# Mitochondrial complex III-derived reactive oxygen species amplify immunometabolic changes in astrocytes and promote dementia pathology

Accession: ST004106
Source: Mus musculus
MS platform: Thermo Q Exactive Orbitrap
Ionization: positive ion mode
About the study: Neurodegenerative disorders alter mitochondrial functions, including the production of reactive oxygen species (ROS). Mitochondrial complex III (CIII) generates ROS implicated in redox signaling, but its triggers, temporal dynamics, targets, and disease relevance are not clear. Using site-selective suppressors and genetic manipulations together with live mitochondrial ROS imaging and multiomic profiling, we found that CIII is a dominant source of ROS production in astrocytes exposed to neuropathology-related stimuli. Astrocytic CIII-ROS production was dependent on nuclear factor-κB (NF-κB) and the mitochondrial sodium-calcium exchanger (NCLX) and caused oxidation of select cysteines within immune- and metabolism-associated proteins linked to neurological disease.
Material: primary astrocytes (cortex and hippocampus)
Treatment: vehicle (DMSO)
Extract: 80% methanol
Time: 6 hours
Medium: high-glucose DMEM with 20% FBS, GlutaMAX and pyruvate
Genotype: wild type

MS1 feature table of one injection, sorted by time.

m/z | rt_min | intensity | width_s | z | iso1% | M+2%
296.095 | 6.96 | 5.2e4 | 20 | - | - | -
84.057 | 6.96 | 4.9e4 | 43 | - | - | -
732.607 | 6.96 | 4.8e4 | 17 | - | - | -
258.093 | 6.96 | 4.7e4 | 17 | - | - | -
328.117 | 6.96 | 4.5e4 | 10 | - | - | -
518.259 | 6.96 | 4.4e4 | 6 | - | - | -
169.097 | 6.96 | 4.2e4 | 21 | - | - | -
134.027 | 6.98 | 4.2e5 | 12 | - | - | -
214.092 | 6.98 | 3.1e5 | 15 | - | - | -
438.242 | 6.98 | 2.7e5 | 11 | 1 | 22 | -
236.124 | 6.98 | 1.9e5 | 15 | - | - | -
367.168 | 6.98 | 1.9e5 | 13 | 1 | 28 | -
460.223 | 6.98 | 1.7e5 | 11 | 1 | 29 | -
438.729 | 6.98 | 1.7e5 | 6 | - | - | -
438.228 | 6.98 | 1.5e5 | 8 | - | - | -
427.244 | 6.98 | 1.5e5 | 8 | - | - | -
427.745 | 6.98 | 1.3e5 | 7 | 2 | 61 | -
592.307 | 6.98 | 1.0e5 | 6 | - | - | -
403.177 | 6.98 | 1.0e5 | 11 | - | - | -
516.260 | 6.98 | 9.6e4 | 11 | - | - | -
701.419 | 6.98 | 7.7e4 | 7 | - | - | -
517.263 | 6.98 | 7.2e4 | 7 | - | - | -
181.162 | 6.98 | 5.4e4 | 34 | - | - | -
305.678 | 6.98 | 5.1e4 | 8 | - | - | -
629.344 | 6.98 | 4.7e4 | 7 | - | - | -
252.048 | 6.98 | 4.4e4 | 13 | - | - | -
124.018 | 6.98 | 3.7e4 | 12 | - | - | -
427.177 | 7.00 | 6.9e4 | 12 | - | - | -
383.142 | 7.00 | 6.6e4 | 10 | - | - | -
82.997 | 7.00 | 6.4e4 | 56 | - | - | -
111.079 | 7.00 | 4.6e4 | 15 | - | - | -
426.192 | 7.00 | 4.3e4 | 10 | - | - | -
118.080 | 7.02 | 2.3e5 | 12 | - | - | -
383.210 | 7.02 | 6.4e4 | 11 | - | - | -
448.174 | 7.02 | 6.0e4 | 9 | - | - | -
834.598 | 7.02 | 5.4e4 | 16 | - | - | -
350.171 | 7.02 | 4.8e4 | 12 | - | - | -
186.112 | 7.02 | 4.0e4 | 6 | - | - | -
136.112 | 7.02 | 4.0e4 | 17 | - | - | -
223.165 | 7.05 | 1.0e5 | 11 | - | - | -
158.096 | 7.05 | 5.7e4 | 7 | - | - | -
404.179 | 7.05 | 3.9e4 | 12 | - | - | -
156.102 | 7.05 | 3.9e4 | 13 | - | - | -
812.541 | 7.05 | 3.8e4 | 11 | - | - | -
199.001 | 7.07 | 2.2e5 | 116 | - | - | -
165.043 | 7.07 | 1.1e5 | 19 | - | - | -
460.238 | 7.07 | 5.8e4 | 9 | - | - | -
209.092 | 7.09 | 1.9e5 | 16 | - | - | -
118.078 | 7.09 | 1.0e5 | 9 | - | - | -
321.201 | 7.09 | 6.8e4 | 11 | - | - | -
80.049 | 7.09 | 5.8e4 | 37 | - | - | -
192.065 | 7.09 | 4.6e4 | 9 | - | - | -
195.122 | 7.09 | 4.4e4 | 13 | - | - | -
279.025 | 7.09 | 4.2e4 | 11 | - | - | -
319.079 | 7.09 | 4.1e4 | 17 | - | - | -
338.122 | 7.09 | 3.6e4 | 31 | - | - | -
249.081 | 7.09 | 3.5e4 | 6 | - | - | -
119.083 | 7.11 | 2.8e5 | 15 | - | - | -
156.042 | 7.11 | 2.2e5 | 12 | - | - | -
374.183 | 7.11 | 6.1e4 | 15 | - | - | -
192.102 | 7.11 | 5.8e4 | 11 | - | - | -
206.088 | 7.11 | 5.6e4 | 10 | - | - | -
258.073 | 7.11 | 5.0e4 | 17 | - | - | -
201.072 | 7.11 | 4.6e4 | 7 | - | - | -
283.113 | 7.13 | 1.7e5 | 11 | - | - | -
235.165 | 7.13 | 1.3e5 | 10 | - | - | -
202.107 | 7.13 | 1.3e5 | 16 | - | - | -
225.020 | 7.13 | 9.5e4 | 11 | - | - | -
348.038 | 7.13 | 8.2e4 | 11 | - | - | -
177.136 | 7.13 | 8.2e4 | 15 | - | - | -
264.081 | 7.13 | 7.1e4 | 10 | - | - | -
184.097 | 7.13 | 6.3e4 | 13 | - | - | -
267.031 | 7.13 | 6.2e4 | 12 | - | - | -
302.108 | 7.13 | 5.7e4 | 11 | - | - | -
329.005 | 7.13 | 4.7e4 | 10 | - | - | -
166.064 | 7.13 | 3.8e4 | 113 | - | - | -
102.066 | 7.13 | 3.5e4 | 13 | - | - | -
285.111 | 7.13 | 3.4e4 | 6 | - | - | -
247.003 | 7.15 | 1.6e5 | 13 | - | - | -
324.090 | 7.15 | 1.1e5 | 10 | - | - | -
306.028 | 7.15 | 8.2e4 | 13 | - | - | -
241.103 | 7.15 | 8.2e4 | 16 | - | - | -
313.000 | 7.15 | 6.6e4 | 9 | - | - | -
199.041 | 7.15 | 5.5e4 | 13 | - | - | -
128.953 | 7.15 | 5.1e4 | 12 | - | - | -
264.017 | 7.15 | 4.9e4 | 6 | - | - | -
380.083 | 7.15 | 4.9e4 | 16 | - | - | -
350.018 | 7.15 | 4.6e4 | 7 | - | - | -
133.133 | 7.15 | 4.3e4 | 11 | - | - | -
269.010 | 7.15 | 3.8e4 | 11 | - | - | -
400.218 | 7.15 | 3.7e4 | 12 | - | - | -
200.076 | 7.15 | 3.5e4 | 10 | - | - | -
320.074 | 7.15 | 3.4e4 | 20 | - | - | -
395.163 | 7.17 | 1.1e5 | 15 | - | - | -
479.120 | 7.17 | 7.6e4 | 16 | - | - | -
460.088 | 7.17 | 5.6e4 | 20 | - | - | -
457.151 | 7.17 | 4.1e4 | 9 | - | - | -
203.183 | 7.17 | 4.1e4 | 18 | - | - | -
209.052 | 7.17 | 4.0e4 | 11 | - | - | -
455.172 | 7.17 | 3.5e4 | 10 | - | - | -
318.077 | 7.19 | 2.0e5 | 36 | - | - | -
373.181 | 7.19 | 1.9e5 | 17 | - | - | -
165.044 | 7.19 | 1.1e5 | 15 | - | - | -
480.122 | 7.19 | 4.5e4 | 10 | - | - | -
122.071 | 7.19 | 3.7e4 | 6 | - | - | -
151.086 | 7.19 | 3.7e4 | 16 | - | - | -
118.075 | 7.19 | 3.4e4 | 6 | - | - | -
137.046 | 7.21 | 3.5e5 | 20 | - | - | -
380.114 | 7.21 | 9.7e4 | 33 | 1 | 42 | -
200.996 | 7.21 | 8.2e4 | 113 | - | - | -
357.099 | 7.21 | 6.4e4 | 31 | - | - | -
224.042 | 7.21 | 6.2e4 | 20 | - | - | -
119.093 | 7.21 | 4.9e4 | 12 | - | - | -
278.170 | 7.21 | 4.3e4 | 15 | - | - | -
184.065 | 7.21 | 4.2e4 | 13 | - | - | -
437.110 | 7.21 | 3.8e4 | 7 | - | - | -
127.050 | 7.21 | 3.4e4 | 29 | - | - | -
291.069 | 7.23 | 3.5e5 | 12 | 1 | 14 | -
336.125 | 7.23 | 1.6e5 | 38 | - | - | -
294.114 | 7.23 | 1.4e5 | 32 | - | - | -
279.098 | 7.23 | 1.3e5 | 38 | - | - | -
307.043 | 7.23 | 1.2e5 | 15 | - | - | -
269.087 | 7.23 | 1.0e5 | 17 | - | - | -
405.156 | 7.23 | 4.7e4 | 9 | - | - | -
338.104 | 7.23 | 4.2e4 | 36 | - | - | -
550.194 | 7.23 | 3.9e4 | 17 | - | - | -
153.050 | 7.23 | 3.4e4 | 9 | - | - | -
451.138 | 7.25 | 9.0e4 | 15 | - | - | -
332.096 | 7.25 | 5.7e4 | 11 | - | - | -
238.071 | 7.25 | 4.9e4 | 20 | - | - | -
531.162 | 7.25 | 3.9e4 | 18 | - | - | -
327.140 | 7.27 | 6.7e4 | 15 | - | - | -
337.176 | 7.27 | 5.6e4 | 11 | 2 | 60 | -
220.069 | 7.27 | 5.4e4 | 9 | - | - | -
132.119 | 7.27 | 5.1e4 | 10 | - | - | -
199.084 | 7.27 | 5.1e4 | 11 | - | - | -
350.171 | 7.27 | 4.7e4 | 12 | - | - | -
132.080 | 7.27 | 4.7e4 | 11 | - | - | -
450.159 | 7.27 | 3.6e4 | 18 | - | - | -
339.106 | 7.27 | 3.4e4 | 12 | - | - | -
132.083 | 7.27 | 3.4e4 | 13 | - | - | -
520.232 | 7.29 | 1.3e5 | 13 | 1 | 49 | 33
350.712 | 7.29 | 9.1e4 | 10 | 2 | 53 | -
153.090 | 7.29 | 8.1e4 | 56 | - | - | -
258.093 | 7.29 | 5.1e4 | 11 | - | - | -
580.240 | 7.29 | 5.1e4 | 6 | - | - | -
338.176 | 7.29 | 5.0e4 | 6 | - | - | -
602.235 | 7.29 | 4.9e4 | 15 | - | - | -
362.697 | 7.29 | 4.0e4 | 6 | - | - | -
307.147 | 7.29 | 3.9e4 | 10 | - | - | -
273.129 | 7.29 | 3.6e4 | 18 | - | - | -
782.407 | 7.29 | 3.4e4 | 7 | - | - | -
348.174 | 7.31 | 3.2e5 | 16 | - | - | -
438.242 | 7.31 | 3.0e5 | 12 | 1 | 28 | -
236.074 | 7.31 | 2.3e5 | 39 | 1 | 17 | -
234.077 | 7.31 | 2.3e5 | 15 | - | - | -
367.168 | 7.31 | 2.1e5 | 15 | 1 | 21 | -
460.223 | 7.31 | 1.6e5 | 10 | 1 | 24 | -
438.730 | 7.31 | 1.6e5 | 9 | 2 | 84 | -
174.123 | 7.31 | 1.6e5 | 15 | - | - | -
438.229 | 7.31 | 1.6e5 | 7 | - | - | -
389.150 | 7.31 | 1.5e5 | 34 | - | - | -
591.305 | 7.31 | 1.4e5 | 10 | 1 | 46 | 27
138.066 | 7.31 | 1.3e5 | 12 | - | - | -
250.050 | 7.31 | 1.3e5 | 12 | - | - | -
382.210 | 7.31 | 1.2e5 | 9 | 2 | 61 | -
427.245 | 7.31 | 1.2e5 | 10 | 2 | 79 | -
403.177 | 7.31 | 1.1e5 | 12 | 1 | 43 | -
180.076 | 7.31 | 1.1e5 | 10 | - | - | -
700.417 | 7.31 | 1.0e5 | 10 | 1 | 60 | 49
270.148 | 7.31 | 8.6e4 | 20 | - | - | -
569.323 | 7.31 | 7.2e4 | 6 | - | - | -
383.142 | 7.31 | 6.1e4 | 11 | - | - | -
429.156 | 7.31 | 5.1e4 | 13 | - | - | -
216.089 | 7.31 | 4.9e4 | 9 | - | - | -
499.252 | 7.31 | 4.6e4 | 7 | - | - | -
115.075 | 7.31 | 4.3e4 | 15 | - | - | -
518.239 | 7.31 | 4.3e4 | 12 | - | - | -
783.410 | 7.31 | 4.0e4 | 6 | - | - | -
673.307 | 7.31 | 3.9e4 | 6 | - | - | -
784.408 | 7.31 | 3.8e4 | 6 | - | - | -
359.078 | 7.31 | 3.8e4 | 22 | - | - | -
296.112 | 7.31 | 3.7e4 | 27 | - | - | -
516.261 | 7.33 | 9.3e4 | 12 | 1 | 43 | -
498.250 | 7.33 | 8.5e4 | 11 | - | - | -
361.697 | 7.33 | 7.4e4 | 7 | - | - | -
427.177 | 7.33 | 7.3e4 | 13 | - | - | -
213.098 | 7.33 | 7.1e4 | 20 | - | - | -
285.165 | 7.33 | 5.9e4 | 9 | - | - | -
337.126 | 7.33 | 5.6e4 | 11 | - | - | -
405.124 | 7.33 | 5.1e4 | 11 | - | - | -
355.119 | 7.33 | 4.6e4 | 37 | - | - | -
426.192 | 7.33 | 4.5e4 | 12 | - | - | -
407.148 | 7.33 | 4.3e4 | 21 | - | - | -
453.117 | 7.33 | 4.3e4 | 18 | - | - | -
451.156 | 7.33 | 4.2e4 | 18 | - | - | -
474.250 | 7.33 | 3.9e4 | 11 | - | - | -
804.390 | 7.33 | 3.8e4 | 10 | - | - | -
215.093 | 7.33 | 3.4e4 | 9 | - | - | -
132.088 | 7.35 | 9.6e4 | 9 | - | - | -
